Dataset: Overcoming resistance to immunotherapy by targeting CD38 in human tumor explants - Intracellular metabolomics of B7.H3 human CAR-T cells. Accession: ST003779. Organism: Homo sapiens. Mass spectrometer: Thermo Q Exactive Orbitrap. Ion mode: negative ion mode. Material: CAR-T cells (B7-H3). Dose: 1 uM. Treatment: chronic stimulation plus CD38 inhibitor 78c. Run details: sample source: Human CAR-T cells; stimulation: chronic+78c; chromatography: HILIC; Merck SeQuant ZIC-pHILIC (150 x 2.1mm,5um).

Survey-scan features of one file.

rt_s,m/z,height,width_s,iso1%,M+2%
377,112.988,6.8e5,13,-,-
377,391.032,4.4e5,26,14,-
377,355.051,2.7e5,33,-,-
377,135.030,2.4e5,37,-,-
377,102.019,2.2e5,37,-,-
378,190.035,7.2e5,37,-,-
381,148.043,2.7e5,21,-,-
381,390.981,2.1e5,46,-,-
382,201.088,5.4e5,18,14,-
383,132.056,1.2e6,5,-,-
383,121.052,7.4e5,5,-,-
383,145.052,6.8e5,5,-,-
383,148.051,5.7e5,6,-,-
383,159.067,4.8e5,5,-,-
383,171.067,3.9e5,5,-,-
383,175.062,3.4e5,7,-,-
383,162.067,2.4e5,5,-,-
383,150.067,2.4e5,5,-,-
383,173.083,2.1e5,13,-,-
384,320.062,5.9e5,30,14,-
385,302.051,3.8e5,30,15,-
388,209.030,2.2e5,33,-,-
400,112.988,2.7e5,6,-,-
402,366.039,8.5e5,41,-,-
402,276.931,2.2e5,92,-,-
406,254.015,1.0e6,31,7,-
408,367.041,2.1e5,41,-,-
409,127.003,2.5e5,13,-,-
409,236.004,2.4e5,29,-,-
411,340.924,3.1e5,39,20,-
412,257.986,3.2e5,18,-,-
415,101.024,9.3e5,38,-,-
415,280.957,1.7e5,38,-,-
416,246.981,2.9e5,40,-,-
416,346.974,2.0e5,18,-,-
417,99.006,6.7e5,46,-,-
417,231.978,4.1e5,15,-,-
417,255.012,2.3e5,22,-,-
417,174.992,2.1e5,25,-,-
417,132.868,1.7e5,66,-,-
418,194.991,3.4e5,28,-,-
418,127.003,3.2e5,8,-,-
418,181.009,3.0e5,33,-,-
419,201.025,7.6e5,20,-,-
419,307.066,7.1e5,12,12,-
419,210.040,3.9e5,15,-,-
419,305.023,2.2e5,29,-,-
419,213.012,1.7e5,8,-,-
420,155.001,1.2e6,78,-,-
420,213.088,8.5e5,14,15,-
420,320.062,8.3e5,6,-,-
420,279.059,5.9e5,5,-,-
420,302.051,5.8e5,5,-,-
420,324.033,5.4e5,6,-,-
420,285.072,3.8e5,12,-,-
420,232.020,2.1e5,3,-,-
420,125.900,2.0e5,20,-,-
420,451.072,1.8e5,19,-,-
422,150.017,7.5e5,8,-,-
422,134.049,6.5e5,7,-,-
422,243.062,6.0e5,9,-,-
422,338.099,3.4e5,7,-,-
422,298.055,3.0e5,7,-,-
422,129.032,2.9e5,7,-,-
422,218.066,2.0e5,10,-,-
422,264.096,1.7e5,6,-,-
422,257.077,1.7e5,9,-,-
422,376.099,1.7e5,9,-,-
423,447.089,1.3e6,6,-,-
423,156.030,9.1e5,7,-,-
423,117.019,8.1e5,12,-,-
423,369.007,6.6e5,13,13,-
423,83.014,4.6e5,14,-,-
423,271.056,4.2e5,8,-,-
423,227.067,4.2e5,8,-,-
423,221.066,3.5e5,8,-,-
423,328.067,3.4e5,7,-,-
423,202.072,3.4e5,10,-,-
423,121.040,3.3e5,16,-,-
423,177.040,3.2e5,19,-,-
423,385.089,2.8e5,17,-,-
423,363.020,2.7e5,7,-,-
423,315.072,2.7e5,8,-,-
423,141.006,2.2e5,5,-,-
423,435.077,2.2e5,10,-,-
423,336.081,2.0e5,7,-,-
423,429.078,1.9e5,6,-,-
423,424.097,1.9e5,5,-,-
423,313.067,1.9e5,8,-,-
423,420.078,1.9e5,5,-,-
423,220.082,1.8e5,10,-,-
423,125.035,1.8e5,20,-,-
423,313.056,1.7e5,15,-,-
423,459.089,1.7e5,6,-,-
424,123.056,1.4e6,9,-,-
424,201.088,1.1e6,8,-,-
424,183.077,1.1e6,10,-,-
424,274.056,1.1e6,24,22,12
424,182.093,9.7e5,7,-,-
424,417.067,8.2e5,9,18,-
424,254.078,8.2e5,8,-,-
424,465.099,7.1e5,8,25,-
424,311.051,7.0e5,8,-,-
424,251.003,6.2e5,7,-,-
424,214.035,5.4e5,8,-,-
424,152.035,5.2e5,8,-,-
424,303.053,5.1e5,6,-,-
424,212.056,4.8e5,10,-,-
424,213.040,4.2e5,12,-,-
424,347.042,4.2e5,6,-,-
424,203.019,4.1e5,10,-,-
424,270.101,4.1e5,64,-,-
424,126.019,3.7e5,22,-,-
424,387.056,3.5e5,8,-,-
424,343.028,3.4e5,6,-,-
424,377.036,3.3e5,7,-,-
424,125.024,3.1e5,72,-,-
424,140.035,3.0e5,21,-,-
424,170.009,2.9e5,7,-,-
424,227.019,2.9e5,15,-,-
424,167.046,2.5e5,13,-,-
424,250.007,2.2e5,5,-,-
424,216.051,2.0e5,15,-,-
424,184.025,2.0e5,14,-,-
424,254.030,2.0e5,25,-,-
424,294.082,1.9e5,8,-,-
424,306.054,1.9e5,8,-,-
424,154.051,1.8e5,19,-,-
425,142.998,1.4e6,14,6,-
425,317.051,1.2e6,13,16,20
425,329.051,9.9e5,10,17,-
425,331.067,9.8e5,15,-,-
425,285.025,9.8e5,9,12,-
425,140.986,7.8e5,7,-,-
425,351.104,7.1e5,10,-,-
425,286.056,6.5e5,9,-,-
425,154.998,5.6e5,9,17,-
425,198.040,5.3e5,13,-,-
425,211.024,5.0e5,16,-,-
425,377.072,4.5e5,15,-,-
425,114.019,4.2e5,24,-,-
425,389.072,4.2e5,13,-,-
425,235.045,4.1e5,9,-,-
425,73.029,3.5e5,10,-,-
425,373.041,3.5e5,8,-,-
425,301.056,3.2e5,13,-,-
425,333.046,3.1e5,10,-,-
425,163.051,2.8e5,9,-,-
425,199.072,2.5e5,27,-,-
425,361.041,2.4e5,7,-,-
425,395.073,2.3e5,14,-,-
425,265.046,2.3e5,9,-,-
425,128.983,2.3e5,7,-,-
425,225.051,2.3e5,9,-,-
425,118.051,2.3e5,7,-,-
425,373.022,2.3e5,7,-,-
425,271.045,2.2e5,16,-,-
425,412.100,2.1e5,8,-,-
425,342.094,2.0e5,12,-,-
425,230.030,1.9e5,8,-,-
425,407.073,1.9e5,13,-,-
425,153.030,1.8e5,21,-,-
425,204.051,1.7e5,27,-,-
426,139.999,1.5e6,8,-,-
426,127.003,1.4e6,16,-,-
426,383.046,1.3e6,23,17,10
426,155.046,6.8e5,10,-,-
426,247.045,5.5e5,15,-,-
426,124.991,4.6e5,8,-,-
426,256.046,2.9e5,23,-,-
426,170.993,2.7e5,16,-,-
426,231.031,2.1e5,6,-,-
426,170.046,2.0e5,14,-,-
426,347.061,1.9e5,16,-,-
426,226.035,1.8e5,29,-,-
427,142.014,1.2e6,10,-,-
427,199.024,9.0e5,10,-,-
427,154.014,8.7e5,13,-,-
427,381.030,4.6e5,12,-,-
427,171.066,3.7e5,13,-,-
427,244.046,3.5e5,17,-,-
427,124.004,2.4e5,9,-,-
427,184.061,1.6e5,15,-,-
428,289.056,9.0e5,13,-,-
428,339.056,6.8e5,13,-,-
428,110.024,4.6e5,14,-,-
428,98.024,3.6e5,29,-,-
428,273.025,3.5e5,13,-,-
428,349.041,3.0e5,8,-,-
428,178.982,1.9e5,8,-,-
428,161.045,1.9e5,17,-,-
430,254.015,1.2e6,13,-,-
430,158.014,8.2e5,6,-,-
430,293.051,6.7e5,16,-,-
430,205.035,6.5e5,12,-,-
430,330.063,6.0e5,13,-,-
430,425.083,5.5e5,14,-,-
430,223.045,4.9e5,10,-,-
430,143.035,4.7e5,15,-,-
430,292.067,3.6e5,14,-,-
430,121.082,3.6e5,9,-,-
430,211.072,3.2e5,16,-,-
430,207.051,2.1e5,39,-,-
430,327.019,1.9e5,8,-,-
431,301.067,1.0e6,10,14,-
431,245.030,8.7e5,17,14,-
431,359.062,7.7e5,14,13,-
431,182.009,7.3e5,10,-,-
431,88.988,5.8e5,19,-,-
431,215.067,5.0e5,17,-,-
431,239.019,4.5e5,38,-,-
431,197.056,4.1e5,15,-,-
431,364.052,4.0e5,7,-,-
431,323.050,2.4e5,10,-,-
431,125.900,2.0e5,15,-,-
431,124.040,1.8e5,36,-,-
431,369.046,1.7e5,10,-,-
432,169.062,5.7e5,13,-,-
432,202.052,2.9e5,7,-,-
432,250.072,2.8e5,9,-,-
432,216.091,2.0e5,12,-,-
433,99.009,1.2e6,20,-,-
433,217.035,9.3e5,16,-,-
433,241.046,2.4e5,10,-,-
433,222.024,2.1e5,17,-,-
434,319.067,1.4e6,14,13,-
434,249.061,1.4e6,43,-,-
434,100.985,1.0e6,81,-,-
434,229.035,5.3e5,22,-,-
434,241.035,3.6e5,32,-,-
434,197.045,3.1e5,9,-,-
434,144.066,2.6e5,13,-,-
434,353.036,2.1e5,12,-,-
434,300.001,2.0e5,15,-,-
434,188.939,1.9e5,28,-,-
435,151.026,9.9e5,8,-,-
435,226.996,2.5e5,22,-,-
435,245.094,2.0e5,8,-,-
437,126.905,8.9e5,7,-,-
437,263.040,8.8e5,25,-,-
437,183.041,4.0e5,58,-,-
437,176.020,2.1e5,58,-,-
437,224.803,1.7e5,9,-,-
438,187.097,1.2e6,16,11,-
438,123.902,5.8e5,101,-,-
438,100.040,5.8e5,20,-,-
438,113.996,5.3e5,10,-,-
438,116.035,4.1e5,29,-,-
438,130.998,4.0e5,20,-,-
438,145.050,3.1e5,12,-,-
438,439.089,3.0e5,16,-,-
438,88.040,3.0e5,14,-,-
438,100.004,2.5e5,125,-,-
438,215.837,2.3e5,7,-,-
438,112.988,2.3e5,22,-,-
438,173.957,2.1e5,78,-,-
439,284.041,7.5e5,15,13,-
439,203.056,4.9e5,15,-,-
439,318.063,3.7e5,12,-,-
439,425.057,2.9e5,10,-,-
439,122.967,2.3e5,61,-,-
440,371.062,2.7e5,21,-,-
440,116.959,2.2e5,75,-,-
440,104.035,2.0e5,14,-,-
441,85.029,6.9e5,28,-,-
441,391.032,6.5e5,10,18,-
441,371.974,6.2e5,14,-,-
441,361.077,4.2e5,28,-,-
441,162.960,3.7e5,70,-,-
441,228.931,2.6e5,38,-,-
441,125.900,2.1e5,14,-,-
441,213.051,2.1e5,13,-,-
441,390.036,1.6e5,10,-,-
442,293.996,6.7e5,12,-,-
442,227.067,5.7e5,14,-,-
442,391.088,2.8e5,30,-,-
444,258.920,4.6e5,75,-,-
444,379.122,3.2e5,19,-,-
444,349.077,2.6e5,38,-,-
445,373.971,3.6e5,15,-,-
445,119.066,2.2e5,12,-,-
445,450.948,2.2e5,14,-,-
446,228.051,1.1e6,13,10,-
446,201.004,5.6e5,13,-,-
446,298.913,1.7e5,48,-,-
447,303.035,1.2e6,32,-,-
447,103.999,4.8e5,75,-,-
447,165.019,3.7e5,118,-,-
447,447.089,3.7e5,9,19,-
447,181.061,2.8e5,17,-,-
447,455.074,2.0e5,9,-,-
447,277.044,1.7e5,13,-,-
448,183.077,1.4e6,13,9,-
448,243.014,1.8e5,32,-,-
449,287.040,7.0e5,22,13,-
449,265.056,4.6e5,19,-,-
449,525.116,3.3e5,12,-,-
449,182.045,2.7e5,36,-,-
451,575.106,4.2e5,12,32,-
451,373.077,2.2e5,22,-,-
452,183.029,3.9e5,28,-,-
452,276.044,3.5e5,13,-,-
453,159.030,2.8e5,16,-,-
453,180.077,2.1e5,16,-,-
453,132.868,1.8e5,42,-,-
454,443.012,1.4e6,20,18,7
454,182.093,1.1e6,14,10,-
454,150.067,8.6e5,15,9,-
454,461.074,8.4e5,23,24,-
454,169.014,6.9e5,29,-,-
454,154.947,6.2e5,79,-,-
454,364.039,4.8e5,22,-,-
454,469.083,3.3e5,19,-,-
454,185.009,3.3e5,21,-,-
454,352.088,3.0e5,73,-,-
454,258.061,2.6e5,32,-,-
454,125.900,1.8e5,22,-,-
454,132.030,1.7e5,17,-,-
454,134.072,1.7e5,14,-,-
454,433.079,1.6e5,21,-,-
455,531.115,1.3e6,12,23,-
455,141.019,8.4e5,49,-,-
455,212.075,7.3e5,12,-,-
455,287.057,7.1e5,21,12,-
455,152.083,5.7e5,16,-,-
455,113.024,5.2e5,41,-,-
455,185.056,5.0e5,16,-,-
455,442.016,3.9e5,17,-,-
455,530.119,3.6e5,10,-,-
455,291.072,3.2e5,21,-,-
455,254.078,3.0e5,19,-,-
455,181.014,2.8e5,59,-,-
455,460.077,2.3e5,22,-,-
455,487.093,2.2e5,20,-,-
455,139.003,2.1e5,38,-,-
455,158.046,2.0e5,44,-,-
456,453.088,5.2e5,21,20,-
456,260.054,5.0e5,17,-,-
456,225.040,2.2e5,58,-,-
456,252.068,2.1e5,10,-,-
456,403.176,1.7e5,7,-,-
457,189.090,8.0e5,12,-,-
457,476.104,3.7e5,12,34,-
457,369.074,2.0e5,9,-,-
459,153.019,5.3e5,26,-,-
459,301.067,4.9e5,21,-,-
459,419.063,2.3e5,17,-,-
459,261.072,2.1e5,16,-,-
459,276.072,1.9e5,27,-,-
460,374.077,1.4e6,10,-,-
460,303.984,2.2e5,13,-,-
460,297.046,2.0e5,13,-,-
460,253.001,1.8e5,9,-,-
461,304.980,8.4e5,14,-,-
461,305.032,6.9e5,15,-,-
461,170.046,6.8e5,19,-,-
461,328.048,4.4e5,12,-,-
461,207.996,3.8e5,14,-,-
461,285.973,3.3e5,15,-,-
461,232.050,3.2e5,9,-,-
461,139.051,2.8e5,27,-,-
461,388.000,2.4e5,13,-,-
461,364.947,2.4e5,14,-,-
461,277.037,1.9e5,13,-,-
461,404.046,1.7e5,15,-,-
462,286.970,1.3e6,14,-,-
462,406.062,1.0e6,15,17,-
462,429.078,4.3e5,10,42,-
462,345.082,2.3e5,19,-,-
462,391.068,2.3e5,13,-,-
462,323.042,1.9e5,15,-,-
463,215.067,7.8e5,20,-,-
463,206.030,4.2e5,26,-,-
463,232.924,3.9e5,78,-,-
463,248.077,3.9e5,61,-,-
463,283.057,2.6e5,19,-,-
463,474.086,2.0e5,15,-,-
463,322.058,1.8e5,15,-,-
463,304.037,1.8e5,15,-,-
464,142.014,1.2e6,24,-,-
464,189.004,5.7e5,50,-,-
464,143.072,4.5e5,26,-,-
464,278.068,3.5e5,9,-,-
464,249.042,2.4e5,15,-,-
467,304.047,7.9e5,10,-,-
467,405.078,4.1e5,12,-,-
467,303.052,2.4e5,16,-,-
467,135.945,2.0e5,31,-,-
468,286.056,3.3e5,16,-,-
468,450.089,1.8e5,12,-,-
468,291.083,1.8e5,30,-,-
469,235.045,6.0e5,17,-,-
469,240.051,2.4e5,15,-,-
469,375.057,2.2e5,15,-,-
469,313.004,2.1e5,50,-,-
469,438.093,1.9e5,19,-,-
470,170.996,1.3e6,8,-,-
470,439.089,6.3e5,20,19,-
470,162.040,6.1e5,39,-,-
470,330.046,6.0e5,22,-,-
